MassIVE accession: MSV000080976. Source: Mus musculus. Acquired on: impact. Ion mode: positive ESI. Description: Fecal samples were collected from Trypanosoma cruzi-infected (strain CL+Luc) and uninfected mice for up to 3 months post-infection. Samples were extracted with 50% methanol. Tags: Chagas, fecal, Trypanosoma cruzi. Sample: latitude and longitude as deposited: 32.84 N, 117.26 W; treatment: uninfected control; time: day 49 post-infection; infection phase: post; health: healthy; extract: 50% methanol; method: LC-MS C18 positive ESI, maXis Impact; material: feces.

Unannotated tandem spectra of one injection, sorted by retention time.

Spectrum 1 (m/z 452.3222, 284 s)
107.0904   19.9 | 110.0754   95.8 | 133.1042   17.8 | 145.1056   21.1 | 147.1212   22.1 | 156.0807   100.0 | 159.1218   30.3 | 253.1977   23.4 | 254.2034   18.0 | 271.2073   27.9 | 349.1712   36.2 | 351.1871   29.0 | 369.1960   39.5 | 406.3088   68.2 | 407.3093   23.0 | 408.3235   17.4 | 413.3035   17.7 | 449.2566   20.3

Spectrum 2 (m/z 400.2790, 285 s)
85.0333   47.1 | 95.0901   13.3 | 107.0901   12.9 | 119.0902   30.1 | 121.1057   10.3 | 123.0838   12.1 | 137.0997   23.7 | 144.1071   11.4 | 147.1202   14.0 | 175.1528   16.7 | 185.1360   17.9 | 203.1460   35.1 | 221.1562   44.6 | 228.0508   16.4 | 273.1380   9.7 | 331.2126   100.0 | 397.2574   15.2 | 398.2562   11.6

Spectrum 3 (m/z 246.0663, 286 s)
130.0320   14.5 | 130.0710   11.2 | 158.0639   52.0 | 159.0284   14.2 | 159.0678   10.8 | 160.0780   15.9 | 167.0735   11.7 | 169.0563   47.5 | 170.0635   14.2 | 174.0401   15.0 | 175.0498   17.1 | 195.0689   12.2 | 201.0301   12.9 | 202.0346   100.0 | 203.0406   39.6 | 204.0512   37.7 | 216.0519   44.2 | 228.0513   39.6

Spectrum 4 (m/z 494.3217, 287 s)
136.0797   25.8 | 165.0589   21.8 | 245.1568   64.5 | 258.1871   54.6 | 277.2192   22.8 | 287.1663   73.2 | 288.1697   24.0 | 304.1927   27.4 | 312.1980   100.0 | 313.1843   49.1 | 330.2093   58.8 | 331.2100   20.0 | 376.2124   32.0 | 395.2648   21.5 | 412.2869   26.6 | 419.2631   58.6 | 491.2853   56.3 | 492.2872   29.4

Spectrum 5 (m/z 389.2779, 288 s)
107.0895   25.9 | 131.0886   19.4 | 133.1065   32.2 | 135.1225   19.8 | 145.1059   24.9 | 147.1208   19.2 | 157.1048   21.5 | 159.1214   31.8 | 185.1343   19.2 | 197.1349   17.6 | 211.1515   18.8 | 227.1446   27.4 | 245.1544   24.1 | 259.1727   18.1 | 335.2391   21.8 | 353.2498   100.0 | 354.2523   20.4 | 371.2602   71.6

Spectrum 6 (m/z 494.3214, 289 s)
134.0644   23.6 | 157.0683   19.4 | 180.1052   31.2 | 204.0676   38.3 | 245.1560   43.5 | 258.1882   40.9 | 287.1675   51.2 | 304.1931   19.3 | 312.1976   100.0 | 313.1839   53.7 | 330.2091   77.4 | 331.0829   25.0 | 331.2115   18.5 | 367.1317   29.4 | 376.2157   33.9 | 412.2858   21.6 | 419.2638   27.5 | 491.2856   45.4

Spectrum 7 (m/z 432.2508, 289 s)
107.0909   20.1 | 144.0878   14.6 | 146.0307   35.5 | 147.1210   24.2 | 159.1214   14.8 | 170.1024   36.6 | 216.1083   100.0 | 228.1128   20.9 | 242.1242   19.3 | 300.1309   16.8 | 333.2440   15.2 | 367.1822   22.6 | 385.1922   48.9 | 386.1985   14.4 | 403.2031   51.5 | 414.2327   17.6 | 429.2668   54.8 | 430.2707   23.5

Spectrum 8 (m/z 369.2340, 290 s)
95.0905   12.2 | 107.0898   15.8 | 119.0890   20.5 | 121.1058   12.7 | 133.1052   15.2 | 145.1044   25.2 | 147.1208   15.7 | 157.1021   19.7 | 159.1213   35.8 | 161.1369   15.1 | 185.1350   11.5 | 199.1511   14.0 | 213.1656   35.2 | 227.1834   16.6 | 245.1557   11.9 | 353.1949   11.7 | 353.2499   11.9 | 355.2640   100.0

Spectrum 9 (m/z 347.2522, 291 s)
81.0749   16.6 | 93.0745   16.3 | 95.0900   22.5 | 107.0903   22.3 | 109.1049   27.9 | 121.1058   30.0 | 131.0894   15.6 | 133.1055   26.0 | 135.1207   20.7 | 145.1056   25.6 | 147.1215   14.4 | 149.0998   15.4 | 180.1048   28.8 | 247.2090   21.4 | 265.2199   23.5 | 275.2033   57.3 | 293.2137   100.0 | 294.2175   14.6

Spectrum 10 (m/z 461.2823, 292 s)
389.2532   100.0 | 390.2563   23.7

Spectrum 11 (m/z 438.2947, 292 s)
85.0334   69.1 | 103.0798   20.8 | 107.0904   8.4 | 123.0485   100.0 | 131.0741   68.9 | 144.1053   18.1 | 145.1069   7.8 | 163.0778   10.5 | 199.1524   8.9 | 213.1654   8.9 | 249.1882   36.3 | 253.2006   14.2 | 277.1832   98.9 | 278.1864   22.9 | 379.2130   20.0 | 381.3163   19.2 | 382.3202   7.9 | 399.3304   9.3

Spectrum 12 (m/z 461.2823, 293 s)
389.2530   100.0 | 390.2563   22.9

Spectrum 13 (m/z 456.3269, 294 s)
103.0803   5.8 | 131.0740   30.4 | 389.2531   100.0

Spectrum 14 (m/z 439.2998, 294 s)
85.0331   21.6 | 103.0798   20.3 | 123.0478   37.9 | 131.0744   100.0 | 132.0771   8.2 | 137.0635   21.4 | 144.0458   4.5 | 144.1071   5.1 | 151.0791   6.9 | 163.0794   6.6 | 249.1882   8.9 | 277.1827   36.4 | 278.1845   4.9 | 308.0689   7.7 | 351.0885   5.6 | 379.2143   7.5 | 382.3206   8.8 | 437.2549   4.8

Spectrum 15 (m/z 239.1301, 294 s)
105.0424   12.9 | 112.9947   16.6 | 114.0496   10.1 | 115.0115   14.2 | 125.0579   18.3 | 131.0041   10.7 | 133.0198   31.2 | 134.0631   37.6 | 145.0767   9.1 | 147.0371   5.6 | 151.0311   11.8 | 154.0790   100.0 | 173.0520   8.9 | 174.0947   78.0 | 189.0461   8.5 | 191.0624   39.2 | 203.1155   41.1 | 209.0723   22.2

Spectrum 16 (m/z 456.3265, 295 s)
103.0800   5.9 | 131.0745   25.0 | 389.2534   100.0

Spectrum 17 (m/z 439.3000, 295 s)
84.0859   6.0 | 85.0334   8.2 | 103.0795   25.2 | 123.0477   33.1 | 131.0742   100.0 | 132.0786   5.4 | 137.0639   68.8 | 144.1068   5.7 | 151.0784   12.4 | 250.1466   7.4 | 277.1829   30.9 | 278.1870   5.1 | 308.0716   26.4 | 351.0876   15.8 | 379.2172   5.4 | 382.3195   6.2 | 422.1673   6.3 | 437.2520   5.9

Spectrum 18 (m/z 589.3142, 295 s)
299.1418   21.8 | 333.1866   4.5 | 343.1678   4.5 | 346.1936   7.7 | 348.2092   17.7 | 349.2130   5.0 | 392.1994   11.2 | 405.2070   4.9 | 406.2143   15.5 | 407.2173   4.4 | 421.2377   19.1 | 422.2414   5.6 | 447.2173   6.0 | 464.2200   88.6 | 465.2265   82.5 | 466.2349   100.0 | 467.2381   22.9

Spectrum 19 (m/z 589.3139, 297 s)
299.1422   26.5 | 300.1446   4.4 | 333.1854   4.1 | 343.1681   6.0 | 346.1941   6.8 | 348.2102   14.2 | 392.1993   9.2 | 405.2064   4.1 | 406.2148   13.7 | 421.2379   13.5 | 447.2183   4.6 | 464.2205   62.7 | 465.2267   57.0 | 466.2354   100.0 | 467.2383   24.2

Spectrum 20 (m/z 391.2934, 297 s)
105.0740   17.1 | 107.0897   26.3 | 119.0900   23.8 | 133.1055   48.3 | 135.1211   20.9 | 145.1053   22.9 | 147.1214   58.7 | 159.1211   35.3 | 161.1369   46.7 | 199.1527   17.5 | 207.1421   31.0 | 211.1514   20.2 | 213.1672   24.8 | 247.1731   29.4 | 261.1876   29.5 | 355.2657   100.0 | 356.2682   26.1 | 373.2756   31.6

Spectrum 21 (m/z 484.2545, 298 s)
345.1477   18.0 | 359.1632   100.0 | 360.1668   29.7 | 361.1705   4.3

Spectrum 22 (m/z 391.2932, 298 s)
105.0741   28.6 | 107.0897   47.8 | 119.0889   45.2 | 133.1056   76.6 | 135.1199   24.2 | 145.1044   56.2 | 147.1204   82.4 | 159.1198   48.9 | 161.1366   68.6 | 207.1421   28.0 | 211.1523   31.6 | 213.1675   34.3 | 247.1719   39.5 | 261.1882   30.0 | 353.2491   28.0 | 355.2652   100.0 | 356.2672   28.5 | 373.2754   34.3

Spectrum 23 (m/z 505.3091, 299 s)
355.2657   7.0 | 433.2785   100.0 | 434.2824   23.7 | 435.2824   4.7 | 503.2927   5.4 | 503.3294   4.9

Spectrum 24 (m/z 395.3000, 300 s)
135.0837   26.9 | 147.0840   41.9 | 151.0786   42.2 | 157.1048   19.9 | 161.1002   22.8 | 163.0789   49.7 | 175.0788   31.4 | 175.1147   28.6 | 185.0987   24.4 | 227.1819   23.1 | 245.1928   56.3 | 255.1764   34.7 | 273.1882   48.9 | 330.2447   100.0 | 359.2709   88.2 | 360.2581   40.7 | 377.2824   81.8 | 378.2855   27.2

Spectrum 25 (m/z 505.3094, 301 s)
121.1048   4.9 | 133.1047   4.1 | 147.1208   5.4 | 149.0995   5.8 | 159.1198   5.0 | 184.0646   4.1 | 355.2646   7.1 | 433.2784   100.0 | 434.2802   18.8 | 447.2948   11.3 | 503.2978   10.1 | 503.3328   10.0

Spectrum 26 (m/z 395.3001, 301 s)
81.0751   23.3 | 123.1213   25.0 | 147.0844   63.8 | 151.0792   45.8 | 157.1039   29.8 | 161.1003   30.1 | 163.0790   56.8 | 175.0791   51.4 | 175.1154   39.4 | 203.1092   25.8 | 227.1833   30.9 | 245.1926   55.8 | 255.1766   31.1 | 273.1869   48.6 | 330.2449   94.6 | 359.2723   89.2 | 360.2594   48.1 | 377.2817   100.0

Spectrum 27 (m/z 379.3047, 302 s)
72.0862   50.4 | 81.0767   25.4 | 93.0747   21.4 | 95.0898   30.5 | 109.1058   29.2 | 119.0894   23.5 | 145.1064   21.5 | 147.1218   32.0 | 159.1209   32.5 | 194.1192   24.2 | 227.1822   33.5 | 245.1913   29.4 | 263.2016   31.2 | 344.2635   54.7 | 345.2639   27.0 | 361.2850   59.2 | 362.2724   100.0 | 363.2734   31.6

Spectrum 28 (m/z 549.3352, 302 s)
145.1040   4.9 | 381.3163   5.5 | 397.3157   4.5 | 399.3261   6.0 | 427.1964   4.7 | 429.2998   4.6 | 430.3021   6.0 | 445.2085   8.3 | 455.3128   9.4 | 463.2130   9.4 | 477.3047   100.0 | 478.3060   23.1 | 479.3084   4.5 | 491.3260   5.3 | 529.3461   6.3 | 546.3125   8.3 | 546.3438   6.8 | 547.3608   58.2

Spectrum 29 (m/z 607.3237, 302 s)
148.0794   35.5 | 149.0841   4.7 | 150.0954   5.9 | 166.0900   100.0 | 167.0932   9.2 | 168.1054   15.1 | 180.1059   8.6 | 273.1625   19.7 | 275.1785   4.9 | 291.1731   31.2 | 292.1754   5.9 | 293.1880   11.1 | 357.1456   4.8 | 480.2137   4.7 | 482.2305   6.8

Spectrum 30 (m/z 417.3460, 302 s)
105.0740   12.6 | 107.0897   13.5 | 121.1053   14.9 | 124.0435   19.7 | 132.0153   65.5 | 133.1055   18.9 | 135.1199   13.1 | 147.1214   13.3 | 159.1207   16.6 | 161.1368   19.2 | 184.1176   14.8 | 187.0813   27.1 | 199.1503   19.1 | 213.1674   17.6 | 230.1232   100.0 | 231.1276   13.5 | 302.1467   26.7 | 381.3149   12.9

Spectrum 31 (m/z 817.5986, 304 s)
159.1205   4.8 | 337.2551   10.4 | 355.2656   100.0 | 356.2687   27.5 | 373.2760   63.9 | 374.2794   18.2

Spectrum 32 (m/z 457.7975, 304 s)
107.0897   8.4 | 131.0742   13.2 | 149.1007   23.0 | 159.1204   4.9 | 161.1375   5.1 | 189.1284   5.9 | 355.2656   12.8 | 387.2369   5.8 | 389.2517   100.0 | 390.2577   9.4 | 427.1926   4.7 | 431.2662   9.0 | 445.2029   4.7 | 447.2451   6.5

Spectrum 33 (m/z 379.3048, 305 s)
135.0845   14.8 | 147.0843   42.5 | 151.0793   26.7 | 161.1002   18.8 | 163.0791   37.8 | 175.0790   34.0 | 175.1153   24.7 | 189.0944   14.6 | 203.1097   19.4 | 227.1830   16.7 | 245.1932   37.6 | 255.1780   20.8 | 273.1881   38.7 | 290.2140   18.5 | 344.2605   97.7 | 345.2628   18.4 | 361.2877   100.0 | 362.2903   20.3

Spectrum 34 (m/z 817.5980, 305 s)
159.1207   4.7 | 337.2548   11.3 | 355.2654   100.0 | 356.2688   27.4 | 373.2760   64.1 | 374.2794   18.1

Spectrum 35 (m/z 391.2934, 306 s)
119.0905   16.0 | 121.1050   15.4 | 133.1052   22.8 | 135.1209   27.2 | 145.1054   20.4 | 147.1209   34.3 | 149.1362   13.5 | 159.1207   58.8 | 161.1361   30.4 | 173.1361   21.2 | 177.1306   13.9 | 185.1365   13.5 | 195.1416   15.4 | 199.1519   16.7 | 213.1671   18.2 | 337.2554   32.8 | 355.2658   100.0 | 356.2690   25.5

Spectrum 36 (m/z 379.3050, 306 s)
81.0750   16.9 | 135.0846   16.9 | 147.0846   48.4 | 151.0791   28.5 | 161.1001   22.9 | 163.0793   41.9 | 175.0790   34.9 | 175.1157   26.7 | 185.0995   17.0 | 203.1100   19.7 | 227.1824   18.3 | 245.1934   40.3 | 255.1772   19.5 | 273.1879   42.2 | 344.2610   100.0 | 345.2642   22.3 | 361.2875   98.9 | 362.2897   19.0

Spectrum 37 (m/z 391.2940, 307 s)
107.0900   13.0 | 119.0899   12.7 | 121.1055   14.5 | 133.1050   19.7 | 135.1204   22.1 | 145.1054   17.3 | 147.1206   29.8 | 149.1367   13.3 | 159.1206   53.8 | 161.1366   27.6 | 173.1365   19.6 | 177.1312   14.1 | 195.1411   12.8 | 199.1514   17.1 | 213.1670   15.6 | 337.2553   28.5 | 355.2656   100.0 | 356.2690   24.2

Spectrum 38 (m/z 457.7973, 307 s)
93.0742   10.5 | 109.1055   10.5 | 119.0897   11.3 | 145.1045   12.0 | 147.1206   13.1 | 149.0995   49.8 | 150.1037   9.4 | 159.1220   22.6 | 187.1524   10.5 | 189.1324   13.0 | 355.2632   28.0 | 356.2704   13.4 | 389.2546   100.0 | 390.2597   11.1 | 427.1958   10.5 | 429.2318   10.3 | 431.2662   12.8 | 447.2418   21.5

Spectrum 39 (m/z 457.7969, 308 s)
107.0888   18.0 | 119.0888   11.6 | 131.0726   11.7 | 133.1058   11.3 | 149.1002   50.5 | 149.1388   12.5 | 159.1206   24.4 | 161.1327   12.5 | 173.1345   12.0 | 175.1202   10.5 | 355.2624   26.4 | 387.2396   11.1 | 389.2532   100.0 | 390.2564   11.0 | 427.2041   11.6 | 447.2401   18.8 | 448.2542   11.5 | 455.2215   11.6

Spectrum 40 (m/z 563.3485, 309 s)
85.0332   11.8 | 121.1057   9.5 | 126.0258   43.3 | 135.1211   9.0 | 144.1060   15.3 | 162.1158   6.0 | 259.2089   5.8 | 277.2200   26.4 | 278.2213   7.2 | 361.2378   7.8 | 379.2531   7.1 | 384.2195   6.2 | 402.2319   7.4 | 437.3378   19.0 | 438.3223   100.0 | 439.3268   33.7 | 440.3297   5.9 | 561.3381   12.1

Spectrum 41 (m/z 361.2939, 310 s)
72.0866   13.6 | 81.0745   12.5 | 129.0734   11.4 | 135.0843   8.9 | 147.0840   21.7 | 151.0798   11.1 | 157.1057   12.6 | 161.1001   11.5 | 163.0788   12.0 | 175.0788   12.8 | 203.1095   8.5 | 245.1933   13.5 | 306.2831   10.4 | 324.2932   100.0 | 325.2981   26.4 | 341.3181   40.5 | 342.3184   10.4 | 344.2599   24.2

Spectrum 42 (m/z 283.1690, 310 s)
95.0913   17.1 | 105.0752   22.6 | 144.0665   13.1 | 147.1204   21.8 | 159.1201   22.5 | 161.1357   17.1 | 177.0136   13.9 | 187.1080   13.8 | 191.1100   17.2 | 196.0953   16.7 | 197.1098   13.3 | 200.1172   24.0 | 206.1174   37.4 | 215.1219   62.4 | 224.1285   100.0 | 233.1333   23.1 | 235.0051   29.7 | 271.1235   17.6

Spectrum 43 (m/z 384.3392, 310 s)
72.0858   11.3 | 81.0753   6.8 | 93.0747   4.7 | 95.0906   8.1 | 107.0911   6.5 | 109.1065   5.4 | 119.0897   9.6 | 121.1049   4.8 | 133.1048   5.7 | 135.1209   4.8 | 147.1206   5.7 | 231.2140   4.2 | 330.2803   7.9 | 348.2920   100.0 | 349.2948   27.7 | 365.3192   46.1 | 366.3228   17.7 | 382.2704   4.8

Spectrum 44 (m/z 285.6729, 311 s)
95.0889   12.0 | 105.0747   12.9 | 119.0891   10.7 | 131.0890   11.4 | 145.1065   11.1 | 147.1208   10.5 | 159.1211   22.6 | 187.1087   14.3 | 191.1102   12.5 | 193.0422   10.8 | 197.1129   15.6 | 200.1168   15.0 | 206.1173   45.2 | 215.1234   70.7 | 223.1198   12.7 | 224.1285   100.0 | 233.1336   33.8 | 271.1230   12.9

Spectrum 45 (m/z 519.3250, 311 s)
447.2946   100.0 | 448.2981   24.4

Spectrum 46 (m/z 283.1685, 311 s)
95.0901   16.7 | 105.0739   18.8 | 107.0899   15.5 | 133.1055   18.6 | 159.1204   29.9 | 177.0153   19.5 | 189.0893   16.7 | 197.1119   19.1 | 200.1161   17.2 | 205.1100   26.0 | 206.1171   44.8 | 214.1151   40.2 | 215.1235   80.5 | 223.1200   39.0 | 224.1290   100.0 | 232.1263   32.8 | 233.1342   31.9 | 235.0035   44.6

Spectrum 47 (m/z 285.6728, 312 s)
95.0908   11.2 | 105.0736   9.9 | 107.0895   9.8 | 145.1049   9.1 | 147.1208   10.6 | 159.1207   18.3 | 190.0990   11.6 | 196.0999   14.1 | 197.1108   15.9 | 200.1173   14.7 | 205.1103   9.8 | 206.1173   39.5 | 214.1176   11.0 | 215.1234   70.9 | 223.1206   14.5 | 224.1285   100.0 | 232.1267   9.5 | 233.1329   34.4

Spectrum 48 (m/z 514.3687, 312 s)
103.0801   8.9 | 117.0951   4.9 | 131.0744   67.0 | 189.1161   5.0 | 447.2949   100.0 | 512.2753   11.8

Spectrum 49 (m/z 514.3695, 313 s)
103.0797   12.1 | 117.0951   5.7 | 131.0744   66.0 | 132.0776   4.9 | 189.1142   4.5 | 259.1832   14.4 | 287.1783   5.7 | 447.2942   100.0

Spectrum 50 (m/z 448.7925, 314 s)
124.0799   11.3 | 133.1041   6.4 | 135.1218   6.1 | 140.1112   8.4 | 145.1052   5.6 | 147.1201   6.6 | 159.1204   14.9 | 195.1423   6.0 | 216.1090   6.0 | 337.2538   7.2 | 355.2654   27.4 | 356.2680   8.9 | 411.2237   8.2 | 429.2321   33.3 | 430.2372   7.4 | 445.2264   12.0 | 446.2711   9.5 | 447.2425   100.0

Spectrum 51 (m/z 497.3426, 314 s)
59.0562   5.0 | 103.0795   20.5 | 117.0951   6.7 | 131.0742   100.0 | 132.0779   8.7 | 149.0997   37.5 | 150.1044   4.7 | 161.1360   4.6 | 175.1184   4.2 | 189.1304   18.5 | 203.1457   6.1 | 447.2456   6.8 | 465.2539   8.0 | 466.3168   4.7

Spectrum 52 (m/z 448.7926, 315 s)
124.0799   37.5 | 133.1061   8.4 | 138.0955   9.1 | 140.1108   26.5 | 145.1049   8.5 | 147.1194   7.8 | 159.1212   15.1 | 161.1345   11.8 | 195.1416   7.6 | 199.1523   7.4 | 253.1938   17.9 | 355.2659   32.9 | 356.2696   13.7 | 411.2220   10.3 | 429.2323   35.9 | 430.2353   11.1 | 446.2679   20.0 | 447.2439   100.0

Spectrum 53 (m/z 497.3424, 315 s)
103.0793   28.6 | 117.0954   4.1 | 121.1052   5.0 | 131.0743   100.0 | 132.0774   11.8 | 135.1189   5.0 | 149.0991   24.9 | 161.1368   4.5 | 189.1272   7.9 | 355.2617   6.8 | 447.2455   4.4 | 465.2545   7.2

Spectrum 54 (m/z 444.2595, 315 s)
94.0702   4.6 | 122.0640   19.1 | 124.0797   10.6 | 138.0954   100.0 | 139.0987   11.1 | 140.1109   19.3 | 207.1523   18.7 | 235.1470   7.2 | 251.1779   49.3 | 252.1827   8.3 | 279.1716   8.5

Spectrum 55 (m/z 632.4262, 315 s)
159.1219   14.0 | 337.2511   12.5 | 353.2495   8.6 | 355.2652   100.0 | 356.2678   25.8 | 371.2605   12.4 | 373.2758   24.3 | 391.2846   10.3 | 410.2610   9.5 | 429.2339   20.3 | 445.2297   11.1 | 447.2430   43.9 | 448.2458   17.1 | 463.2400   14.7 | 465.2535   43.4 | 466.2557   9.9 | 483.2647   19.4 | 623.9060   7.6

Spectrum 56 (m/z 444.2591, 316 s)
94.0699   5.6 | 122.0640   23.2 | 124.0793   12.6 | 138.0953   100.0 | 139.0981   8.7 | 140.1108   19.4 | 207.1523   17.8 | 235.1452   5.0 | 251.1780   40.8 | 252.1818   7.1 | 253.1969   4.7 | 279.1719   6.8

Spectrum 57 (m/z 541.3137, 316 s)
116.0751   12.8 | 120.0843   12.5 | 122.0647   7.9 | 131.0746   9.8 | 138.0952   63.1 | 140.1103   10.9 | 207.1526   13.5 | 235.1464   13.1 | 251.1784   100.0 | 252.1824   20.7 | 263.1420   19.6 | 279.1723   52.7 | 280.1754   9.1 | 285.1616   4.5 | 382.2144   5.6 | 398.2452   5.0 | 426.2421   21.7 | 427.2438   6.6

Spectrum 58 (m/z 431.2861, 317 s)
93.0740   9.4 | 107.0896   13.2 | 109.1056   9.1 | 119.0900   12.2 | 133.1066   10.3 | 134.0316   13.3 | 135.1212   15.1 | 145.1050   23.7 | 147.1197   16.2 | 159.1206   16.9 | 161.1365   15.6 | 185.1353   13.3 | 199.1522   10.1 | 213.1659   10.3 | 271.2120   14.1 | 413.3031   10.4 | 428.3013   13.8 | 429.2610   100.0

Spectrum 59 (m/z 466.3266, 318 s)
85.0335   55.4 | 95.0897   4.1 | 123.0482   96.0 | 124.0513   6.1 | 144.1056   18.0 | 163.0782   6.8 | 277.2188   16.1 | 278.2214   5.1 | 305.2136   100.0 | 306.2163   23.9 | 323.2250   4.3 | 337.2234   4.4 | 407.2448   21.5 | 408.2469   6.5 | 429.2324   5.1 | 447.2427   16.6

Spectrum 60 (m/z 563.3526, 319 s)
126.0256   6.3 | 386.2364   4.4 | 407.1068   16.6 | 429.2395   5.1 | 440.3384   11.7 | 491.3206   100.0 | 492.3220   32.5 | 493.3245   5.4 | 505.3323   7.3 | 519.2609   10.0 | 543.3208   5.1 | 560.3488   6.2 | 561.3397   35.8

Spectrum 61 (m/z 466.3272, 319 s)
85.0334   60.0 | 123.0484   100.0 | 124.0512   7.2 | 137.0643   4.8 | 144.1063   14.2 | 145.1066   4.3 | 149.0633   4.6 | 163.0795   6.3 | 277.2198   18.8 | 278.2207   6.0 | 305.2137   88.0 | 306.2179   23.6 | 337.2221   5.9 | 355.2621   4.4 | 407.2455   19.8 | 408.2474   4.9 | 447.2419   10.1

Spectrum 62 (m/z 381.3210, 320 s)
72.0875   13.3 | 135.0845   20.6 | 149.1005   11.2 | 151.0787   54.0 | 159.1202   11.0 | 163.0803   55.1 | 175.1153   15.3 | 229.1982   12.6 | 247.2085   17.0 | 257.1945   11.4 | 275.2034   44.2 | 276.2042   12.3 | 292.2293   28.3 | 346.2756   100.0 | 347.2781   25.9 | 363.3019   94.9 | 364.3063   29.2 | 379.2483   26.9

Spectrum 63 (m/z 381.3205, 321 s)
72.0874   10.4 | 135.0849   18.2 | 147.0842   11.4 | 149.0997   12.8 | 151.0794   65.6 | 152.0813   10.7 | 163.0793   62.1 | 164.0795   11.4 | 165.0942   11.3 | 175.1156   15.4 | 247.2081   16.9 | 257.1925   15.7 | 275.2035   44.1 | 292.2295   28.2 | 346.2768   100.0 | 347.2808   20.9 | 363.3022   84.7 | 364.3055   19.4

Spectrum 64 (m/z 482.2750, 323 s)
86.1013   10.5 | 158.1002   13.5 | 160.0791   6.1 | 169.1372   6.8 | 176.1107   47.9 | 177.1142   6.9 | 188.1474   15.7 | 241.1579   10.7 | 245.1678   7.7 | 279.1745   6.9 | 289.1941   34.8 | 290.1973   8.5 | 317.1823   30.7 | 318.1850   7.3 | 335.1919   100.0 | 336.1953   16.5 | 353.2022   67.9 | 354.2052   13.1

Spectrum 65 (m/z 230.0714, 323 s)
128.0661   100.0 | 145.0694   38.9 | 146.0217   16.5 | 155.0531   20.6 | 161.0468   66.0 | 171.0278   10.5 | 189.0411   77.8 | 197.0856   9.9 | 212.0599   10.8 | 215.0439   54.4

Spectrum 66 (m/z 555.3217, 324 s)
85.0337   57.4 | 107.0886   20.6 | 119.0887   21.4 | 120.0870   22.3 | 121.1060   32.1 | 130.0544   77.4 | 144.1072   36.2 | 163.1521   20.7 | 166.0932   27.8 | 189.1676   28.9 | 203.1819   30.5 | 218.0843   60.9 | 277.0907   77.9 | 333.2097   100.0 | 334.2123   41.1 | 443.3176   18.0 | 553.2721   19.4 | 553.3300   35.2

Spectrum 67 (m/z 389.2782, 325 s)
105.0738   23.5 | 107.0895   27.1 | 119.0899   27.3 | 131.0901   21.8 | 133.1049   35.7 | 135.1215   22.5 | 145.1052   25.8 | 147.1213   56.6 | 157.1056   22.4 | 159.1208   46.7 | 161.1362   57.4 | 199.1518   25.1 | 207.1426   37.1 | 213.1672   31.5 | 247.1736   22.0 | 335.2397   24.6 | 353.2498   48.4 | 355.2643   100.0

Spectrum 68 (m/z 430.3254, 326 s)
85.0337   100.0 | 95.0893   13.0 | 109.1054   14.1 | 121.1044   13.7 | 135.1207   14.3 | 144.1057   18.4 | 145.1056   15.8 | 147.1197   18.5 | 159.1206   18.7 | 205.1988   16.7 | 223.2088   21.5 | 287.2241   53.1 | 325.2401   24.2 | 355.2664   56.5 | 356.2678   32.7 | 373.2780   23.2 | 374.2793   16.3 | 411.2210   24.1

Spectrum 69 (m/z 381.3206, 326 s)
72.0871   19.0 | 123.0864   15.3 | 135.0859   18.2 | 149.1018   15.9 | 151.0793   67.8 | 163.0795   59.1 | 175.1144   16.0 | 247.2095   20.2 | 257.1923   23.5 | 275.2026   51.8 | 292.2295   25.9 | 346.2763   88.6 | 347.2800   18.4 | 350.3076   41.7 | 363.3034   100.0 | 364.3018   15.0 | 367.3362   21.8 | 379.2466   16.5

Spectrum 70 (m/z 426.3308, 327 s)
85.0333   11.9 | 133.1051   8.2 | 145.1045   8.3 | 147.1211   17.2 | 159.1203   13.9 | 161.1362   14.2 | 199.1518   8.6 | 207.1405   8.8 | 213.1684   9.8 | 245.1567   7.7 | 247.1729   14.4 | 261.1876   10.3 | 287.2248   7.7 | 355.2654   100.0 | 356.2682   26.5 | 373.2761   44.5 | 374.2792   9.6 | 411.2246   10.4

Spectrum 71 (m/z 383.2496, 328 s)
72.0869   20.3 | 135.0850   16.7 | 149.1009   26.4 | 151.0790   59.1 | 159.1213   21.7 | 163.0788   52.0 | 175.1151   21.9 | 247.2101   16.4 | 275.2024   35.0 | 292.2292   30.6 | 346.2741   97.8 | 347.2816   21.4 | 350.3080   100.0 | 351.3109   19.8 | 363.3036   76.5 | 364.3056   21.2 | 367.3325   52.9 | 381.2640   27.1

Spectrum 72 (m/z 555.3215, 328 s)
85.0333   92.5 | 105.0750   24.1 | 119.0891   30.2 | 122.0310   36.1 | 130.0903   65.8 | 133.1053   23.4 | 144.1056   45.5 | 164.0427   22.3 | 183.0672   20.2 | 189.1676   31.3 | 203.1821   25.9 | 231.1776   19.8 | 243.1492   20.3 | 274.1140   27.2 | 277.0916   22.4 | 333.2087   100.0 | 334.2143   29.9 | 378.2671   23.3

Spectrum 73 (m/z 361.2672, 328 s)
81.0753   15.4 | 93.0738   13.9 | 95.0907   22.0 | 107.0891   13.2 | 109.1064   17.9 | 121.1049   31.7 | 131.0881   15.8 | 133.1053   16.4 | 135.1228   19.7 | 139.1150   13.8 | 145.1041   17.9 | 147.1206   25.2 | 149.0999   18.7 | 159.1201   20.0 | 247.2083   16.4 | 275.2041   60.3 | 276.2069   13.5 | 293.2140   100.0

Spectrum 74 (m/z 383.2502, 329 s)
72.0862   24.5 | 93.0750   25.5 | 109.1061   22.4 | 126.0959   21.8 | 131.0903   27.7 | 133.1062   23.8 | 145.1041   26.6 | 149.0994   26.3 | 151.0802   39.6 | 163.0796   41.4 | 175.1151   23.6 | 275.2025   33.6 | 346.2782   100.0 | 347.2796   23.8 | 350.3092   96.9 | 363.3034   86.8 | 367.3340   54.0 | 381.2656   42.6
